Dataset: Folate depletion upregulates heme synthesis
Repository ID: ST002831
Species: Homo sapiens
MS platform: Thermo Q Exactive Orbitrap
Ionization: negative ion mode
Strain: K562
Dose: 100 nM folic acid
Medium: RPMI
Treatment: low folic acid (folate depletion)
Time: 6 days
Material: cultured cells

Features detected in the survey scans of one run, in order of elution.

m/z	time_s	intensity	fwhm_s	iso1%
254.999	449	2.6e5	14	-
105.026	449	2.2e5	17	-
476.098	449	1.2e5	15	10
186.086	449	1.2e5	9	-
219.117	449	1.1e5	9	-
101.005	449	1.1e5	22	-
204.087	449	9.7e4	13	-
168.082	449	9.3e4	46	-
233.047	449	8.7e4	10	-
330.979	451	6.2e5	18	10
190.094	451	5.5e5	15	-
72.993	451	5.5e5	13	-
103.004	451	2.7e5	13	-
131.015	451	2.5e5	26	-
275.040	451	2.5e5	22	-
254.001	451	1.9e5	10	-
119.035	451	1.6e5	15	-
164.986	451	1.5e5	22	-
160.977	451	1.4e5	13	-
255.010	451	1.2e5	6	-
328.058	451	1.0e5	7	-
211.045	451	9.3e4	13	-
310.068	451	7.2e4	14	-
422.124	453	4.1e5	12	19
105.031	453	2.4e5	9	-
144.999	453	1.3e5	15	-
237.545	453	1.1e5	6	-
105.042	453	8.1e4	11	-
219.023	455	4.2e5	22	-
297.009	455	2.1e5	26	-
219.017	455	1.8e5	11	-
258.062	455	1.7e5	30	-
255.006	455	9.3e4	10	-
318.046	456	3.7e5	17	18
313.020	457	2.5e5	24	21
196.025	457	1.8e5	24	-
270.033	457	1.7e5	15	-
105.031	457	1.7e5	6	-
146.975	457	1.2e5	24	-
363.057	457	1.2e5	26	-
262.062	457	9.5e4	12	-
391.069	457	9.3e4	14	-
296.012	457	8.4e4	10	-
446.054	457	7.5e4	10	-
328.078	459	1.7e5	23	-
305.032	459	1.4e5	14	-
115.004	459	1.1e5	30	-
129.092	459	9.6e4	30	-
294.083	459	9.3e4	12	-
141.019	459	9.3e4	20	-
218.067	459	9.3e4	15	-
168.082	459	8.4e4	30	-
263.058	461	3.4e5	17	12
208.993	462	7.1e5	17	-
347.043	462	4.9e5	11	10
229.035	462	4.7e5	20	13
85.029	462	3.0e5	15	-
304.981	462	2.4e5	14	-
286.970	462	2.3e5	12	-
304.048	462	2.1e5	16	-
305.051	462	1.5e5	23	-
347.055	462	1.5e5	14	-
145.051	462	1.3e5	15	-
244.046	462	1.2e5	24	-
306.046	462	9.9e4	15	-
285.974	462	7.4e4	7	-
337.004	463	1.5e5	11	13
467.068	463	9.2e4	9	-
388.052	463	8.4e4	12	-
173.009	464	2.2e5	17	-
127.040	464	2.0e5	17	-
172.958	464	1.8e5	15	-
215.020	464	1.4e5	20	-
157.530	464	1.3e5	11	-
154.999	464	1.1e5	28	-
189.040	464	1.1e5	15	-
346.047	464	1.1e5	11	-
98.025	464	9.5e4	37	-
142.998	464	8.8e4	26	-
316.048	464	7.4e4	16	-
376.052	465	1.4e5	11	-
234.033	465	1.2e5	13	-
338.049	465	1.1e5	10	-
245.030	466	5.4e5	13	10
128.035	466	4.2e5	17	-
316.067	466	2.5e5	11	15
151.996	466	2.0e5	26	-
102.056	466	1.7e5	15	-
181.014	466	1.3e5	35	-
388.089	466	1.3e5	15	-
427.100	466	1.2e5	11	20
405.031	466	1.2e5	9	-
126.019	466	1.1e5	33	-
337.037	466	9.1e4	16	-
96.009	466	8.7e4	26	-
327.083	466	8.2e4	16	24
301.068	466	7.6e4	15	-
375.057	466	7.3e4	30	-
355.031	468	5.9e5	14	15
175.025	468	4.6e5	28	-
198.041	468	3.0e5	26	-
297.073	468	2.9e5	15	11
170.009	468	2.9e5	30	-
257.030	468	2.3e5	17	-
226.035	468	1.5e5	20	-
303.036	468	1.2e5	26	-
307.067	468	9.8e4	22	-
204.051	468	9.5e4	20	-
158.046	468	9.1e4	15	-
234.062	468	8.8e4	22	-
185.009	468	8.5e4	33	-
264.054	469	4.7e5	12	16
400.089	469	1.5e5	20	-
384.057	469	7.3e4	28	-
808.122	470	3.1e5	13	23
220.065	470	1.6e5	14	-
254.697	470	1.4e5	13	33
344.026	470	1.4e5	17	9
169.025	470	1.3e5	17	-
186.004	470	9.6e4	28	-
154.051	470	9.4e4	20	-
242.067	470	9.4e4	20	-
185.057	470	7.3e4	13	-
403.556	471	3.7e5	13	25
293.068	472	5.9e5	12	13
403.061	472	3.4e5	22	-
216.051	472	1.5e5	20	-
154.015	472	1.4e5	24	-
292.073	472	1.2e5	12	-
257.066	472	1.0e5	13	-
128.007	472	1.0e5	17	-
185.020	472	8.8e4	15	-
110.025	472	8.7e4	22	-
262.056	472	8.3e4	14	-
616.087	472	7.8e4	22	-
124.004	472	7.8e4	26	-
115.040	472	7.6e4	35	-
254.030	472	7.4e4	20	-
131.035	472	7.3e4	28	-
330.047	475	3.6e5	22	15
165.019	475	2.2e5	37	-
314.052	475	2.2e5	13	15
90.971	475	2.0e5	39	-
299.041	475	1.9e5	16	-
203.039	475	1.8e5	26	-
418.062	475	1.8e5	14	20
283.012	475	1.7e5	17	-
300.045	475	1.7e5	12	16
88.023	475	1.3e5	13	-
334.058	475	1.2e5	12	-
139.015	475	1.1e5	17	-
313.068	475	9.5e4	15	-
86.025	475	8.5e4	33	-
103.999	475	7.8e4	30	-
302.052	475	7.5e4	16	-
400.052	476	3.2e5	15	21
285.073	477	7.2e5	13	13
259.093	477	6.8e5	12	12
322.083	477	3.1e5	12	-
298.028	477	2.6e5	19	-
243.062	477	2.5e5	15	20
223.057	477	2.0e5	13	-
301.020	477	2.0e5	17	4
360.057	477	9.4e4	15	-
171.041	477	8.4e4	28	-
132.030	479	1.7e5	13	-
89.007	479	1.2e5	20	-
230.030	481	6.6e5	14	8
239.003	481	5.9e5	15	-
135.024	481	3.2e5	13	-
231.014	481	1.3e5	16	-
171.030	481	1.1e5	17	-
135.071	481	1.1e5	11	-
308.079	481	1.1e5	12	-
241.035	481	1.1e5	33	-
228.051	481	9.7e4	30	-
329.051	481	9.5e4	14	-
138.019	481	9.3e4	20	-
278.088	483	4.6e5	16	-
164.039	483	4.6e5	9	-
117.019	483	4.4e5	15	-
263.041	483	2.5e5	35	14
258.025	483	1.8e5	13	-
156.030	483	1.8e5	15	-
323.134	483	1.4e5	10	-
367.048	483	1.3e5	14	-
188.056	483	1.1e5	15	-
316.981	483	1.1e5	16	-
224.020	483	8.4e4	8	-
299.052	483	7.6e4	15	-
334.991	483	7.5e4	12	-
224.028	483	7.4e4	26	-
337.089	484	1.3e5	12	-
299.060	484	1.2e5	12	-
346.059	484	1.0e5	16	-
256.046	484	8.9e4	8	-
260.041	485	6.4e5	11	9
345.074	485	5.2e5	8	11
139.004	485	5.0e5	11	-
153.019	485	4.8e5	11	-
232.046	485	4.6e5	11	8
246.062	485	4.4e5	11	9
236.077	485	2.5e5	10	10
170.052	485	2.4e5	9	-
253.035	485	2.1e5	17	12
109.041	485	1.6e5	11	-
157.062	485	1.5e5	7	-
170.046	485	1.5e5	9	-
140.035	485	1.5e5	9	-
344.078	485	1.5e5	8	-
238.007	485	1.4e5	15	-
261.061	485	1.0e5	14	-
199.025	485	8.4e4	39	-
243.014	485	7.6e4	9	-
183.041	485	7.3e4	13	-
445.071	485	7.2e4	11	-
508.092	487	9.3e4	9	-
357.030	488	1.0e5	12	-
282.025	488	7.2e4	23	-
319.030	490	3.5e5	16	-
362.073	490	3.3e5	14	-
308.067	490	3.3e5	13	-
359.071	490	1.9e5	10	-
235.121	490	1.9e5	6	-
279.023	490	1.5e5	6	-
335.043	490	1.4e5	11	-
315.035	490	1.1e5	6	-
264.160	490	1.1e5	4	-
390.067	490	1.1e5	8	-
487.113	491	1.7e5	10	-
309.014	492	3.1e5	9	-
326.052	492	2.1e5	4	-
603.070	492	2.0e5	15	-
392.996	492	1.6e5	6	-
437.072	493	7.7e4	19	-
135.015	494	7.1e5	19	-
279.032	494	6.7e5	13	-
269.030	494	5.6e5	14	-
279.177	494	4.8e5	17	-
295.024	494	4.0e5	14	-
323.060	494	3.5e5	6	-
348.057	494	3.4e5	12	-
231.051	494	3.1e5	6	-
346.041	494	3.0e5	6	-
244.009	494	2.8e5	9	-
346.117	494	2.8e5	9	-
273.025	494	2.7e5	10	-
471.042	494	2.7e5	6	-
342.047	494	2.5e5	6	-
343.126	495	8.6e4	18	-
362.036	496	7.5e5	4	-
358.041	496	6.2e5	13	7
245.030	496	5.4e5	9	-
248.041	496	4.5e5	12	-
72.993	496	3.4e5	15	-
246.061	496	3.2e5	6	-
332.062	496	3.0e5	4	-
473.006	496	3.0e5	6	-
118.022	498	4.6e5	9	-
279.077	498	3.6e5	6	-
248.046	500	5.7e5	7	-
279.028	500	4.9e5	6	-
144.030	500	4.8e5	6	-
293.036	500	4.5e5	5	-
279.180	500	4.3e5	6	-
295.025	500	3.9e5	9	-
289.020	500	3.7e5	6	-
278.928	500	3.7e5	12	-
392.002	500	3.5e5	6	-
297.017	500	3.4e5	11	-
392.997	500	2.7e5	6	-
273.072	500	2.7e5	6	-
453.031	500	2.3e5	6	-
231.051	500	2.3e5	6	-
270.025	500	2.3e5	6	-
452.071	503	2.0e5	6	-
587.093	503	1.6e5	15	22
135.015	505	4.0e5	9	-
329.013	505	2.0e5	6	-
278.069	505	1.8e5	30	-
312.035	505	1.5e5	6	-
233.154	505	1.2e5	4	-
355.031	505	1.0e5	6	-
344.990	505	9.5e4	6	-
279.073	507	5.6e5	6	-
263.040	507	4.0e5	14	-
396.078	507	2.2e5	13	-
238.072	507	2.0e5	10	-
299.041	507	1.6e5	14	-
118.022	507	1.5e5	11	-
279.105	507	1.3e5	6	-
279.004	507	1.3e5	6	-
287.039	507	1.1e5	6	-
362.073	507	1.1e5	13	-
272.040	507	9.1e4	6	-
260.041	508	3.7e5	15	-
257.077	508	1.8e5	10	-
262.038	508	1.8e5	11	-
321.083	508	1.6e5	15	-
375.114	508	1.4e5	9	-
250.045	508	9.0e4	9	-
217.035	509	6.9e5	15	-
316.067	509	5.4e5	15	5
242.030	509	3.8e5	20	-
185.009	509	3.8e5	11	-
192.051	509	3.7e5	11	-
278.041	509	3.2e5	13	-
365.073	509	2.9e5	18	-
96.922	509	2.9e5	6	-
236.077	509	2.7e5	11	-
268.800	509	2.5e5	5	-
443.995	509	2.3e5	7	-
430.140	509	2.0e5	13	-
230.030	509	2.0e5	13	-
279.175	509	2.0e5	12	-
348.086	509	1.5e5	4	-
270.797	509	1.2e5	9	-
310.068	509	1.2e5	6	-
283.012	509	1.1e5	6	-
264.072	509	1.1e5	4	-
292.067	509	1.0e5	6	-
266.804	509	1.0e5	9	-
489.129	509	9.5e4	4	-
303.035	509	9.4e4	11	-
337.058	509	8.9e4	6	-
225.040	509	8.7e4	4	-
493.099	509	8.1e4	11	-
231.014	509	7.8e4	6	-
227.202	509	7.8e4	11	-
229.046	510	1.7e5	11	-
246.057	510	1.6e5	14	-
445.992	510	1.0e5	9	-
272.054	510	9.7e4	9	-
170.009	511	6.6e5	17	-
88.004	511	6.5e5	15	-
318.047	511	5.9e5	11	20
217.083	511	5.3e5	9	-
193.035	511	4.1e5	11	-
194.997	511	3.3e5	13	-
160.025	511	2.8e5	13	-
210.041	511	2.6e5	11	-
283.958	511	2.0e5	9	-
351.015	511	1.5e5	6	-
241.000	511	1.4e5	9	-
247.046	511	1.3e5	9	-
230.950	511	1.3e5	5	-
234.025	511	1.1e5	10	-
278.997	511	1.1e5	13	-
299.060	511	1.0e5	13	-
238.035	511	1.0e5	9	-
261.025	511	9.9e4	4	-
251.003	511	9.8e4	4	-
426.125	511	9.7e4	9	-
354.047	511	9.4e4	11	-
294.178	511	8.4e4	4	-
239.019	511	8.2e4	9	-
228.953	511	7.8e4	11	-
231.051	511	7.7e4	4	-
334.057	512	1.1e5	11	-
99.009	513	7.4e5	13	-
147.030	513	6.9e5	13	-
238.007	513	6.5e5	11	-
232.046	513	6.1e5	11	12
208.935	513	6.1e5	6	-
144.870	513	5.6e5	9	-
146.867	513	5.2e5	11	-
130.014	513	4.5e5	17	-
241.059	513	4.4e5	10	-
326.065	513	3.8e5	10	-
316.981	513	3.7e5	8	-
116.035	513	3.5e5	13	-
161.026	513	3.3e5	15	-
126.019	513	3.2e5	17	-
387.053	513	3.0e5	16	-
383.027	513	2.8e5	10	-
142.014	513	2.7e5	15	-
286.912	513	2.6e5	5	-
88.040	513	2.5e5	9	-
169.025	513	2.2e5	9	-
232.924	513	2.0e5	5	-
228.051	513	2.0e5	16	-
174.041	513	1.9e5	15	-
127.003	513	1.9e5	47	-
248.040	513	1.7e5	9	-
423.076	513	1.6e5	16	-
186.041	513	1.5e5	17	-
257.066	513	1.4e5	9	-
426.067	513	1.3e5	9	-
320.062	513	1.2e5	9	-
304.067	513	1.1e5	6	-
240.003	513	1.1e5	11	-
285.072	513	1.0e5	9	-
342.047	513	9.9e4	17	-
243.056	513	9.8e4	11	-
345.093	513	9.0e4	6	-
373.102	513	8.7e4	6	-
292.022	513	8.4e4	10	-
282.025	513	7.7e4	6	-
249.025	513	7.3e4	6	-
285.025	515	4.4e5	13	-
